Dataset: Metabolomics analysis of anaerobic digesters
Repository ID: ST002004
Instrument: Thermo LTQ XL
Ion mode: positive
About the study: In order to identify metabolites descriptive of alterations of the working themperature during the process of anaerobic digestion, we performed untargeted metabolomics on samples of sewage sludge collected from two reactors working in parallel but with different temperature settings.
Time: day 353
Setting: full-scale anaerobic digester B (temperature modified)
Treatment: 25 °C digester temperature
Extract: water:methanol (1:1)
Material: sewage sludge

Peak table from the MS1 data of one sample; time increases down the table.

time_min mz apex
12.93 121.974 1.1e4
12.93 193.145 9.7e3
12.93 194.618 8.5e3
12.94 308.104 1.4e4
12.94 261.088 9.9e3
12.96 114.091 1.5e4
12.96 288.118 1.3e4
12.96 459.138 1.1e4
12.96 285.974 8.7e3
12.97 101.071 4.2e4
12.99 165.109 6.7e4
12.99 274.274 1.0e4
12.99 391.223 9.0e3
13.00 286.127 1.3e4
13.00 370.295 9.2e3
13.03 192.141 8.5e4
13.03 146.093 1.5e4
13.03 286.097 1.4e4
13.03 234.917 1.1e4
13.05 136.940 3.6e5
13.05 286.122 3.3e4
13.05 82.026 2.6e4
13.06 286.100 1.1e4
13.08 81.988 5.9e4
13.08 164.107 3.1e4
13.08 406.073 1.4e4
13.08 166.113 9.6e3
13.08 164.116 9.6e3
13.09 309.099 7.3e4
13.09 286.121 3.6e4
13.09 402.047 1.2e4
13.09 384.025 1.1e4
13.09 324.060 9.3e3
13.09 204.015 8.9e3
13.11 326.067 5.3e4
13.11 176.139 3.2e4
13.11 204.141 2.4e4
13.11 546.399 1.3e4
13.12 170.128 3.4e4
13.12 104.994 9.1e3
13.14 364.091 2.6e4
13.14 324.063 1.2e4
13.15 391.284 1.1e4
13.17 136.940 3.4e5
13.17 165.109 9.2e4
13.17 449.216 2.0e4
13.17 164.080 9.8e3
13.18 123.091 2.8e5
13.18 289.113 1.6e4
13.18 376.932 1.0e4
13.20 325.073 5.9e4
13.20 105.995 1.2e4
13.20 595.381 1.2e4
13.20 206.046 1.1e4
13.20 286.099 1.1e4
13.20 310.098 1.0e4
13.20 98.975 8.5e3
13.21 261.130 8.8e3
13.24 178.125 4.2e4
13.24 419.276 3.1e4
13.24 288.117 2.5e4
13.24 146.018 1.5e4
13.24 524.305 1.1e4
13.27 101.071 4.4e4
13.27 268.098 4.1e4
13.27 77.071 2.0e4
13.27 449.219 1.1e4
13.28 118.086 4.0e4
13.30 118.086 2.8e4
13.30 82.026 1.9e4
13.31 164.106 3.4e4
13.33 151.096 9.3e3
13.34 286.129 9.7e3
13.37 123.091 3.2e5
13.37 325.073 4.7e4
13.37 286.108 2.4e4
13.39 192.141 9.8e4
13.39 309.099 6.0e4
13.39 326.068 3.5e4
13.39 268.095 1.8e4
13.39 146.093 1.5e4
13.40 165.109 1.1e5
13.40 164.106 4.7e4
13.40 508.332 1.4e4
13.40 414.321 1.2e4
13.40 256.964 1.1e4
13.40 420.970 8.9e3
13.40 214.083 8.7e3
13.42 112.895 2.9e4
13.42 306.264 1.1e4
13.42 243.287 9.9e3
13.43 158.012 3.7e4
13.43 206.046 1.3e4
13.45 286.122 2.0e4
13.45 98.919 1.4e4
13.45 346.052 1.2e4
13.45 568.332 1.1e4
13.45 179.035 9.4e3
13.46 455.347 1.4e4
13.46 150.094 1.1e4
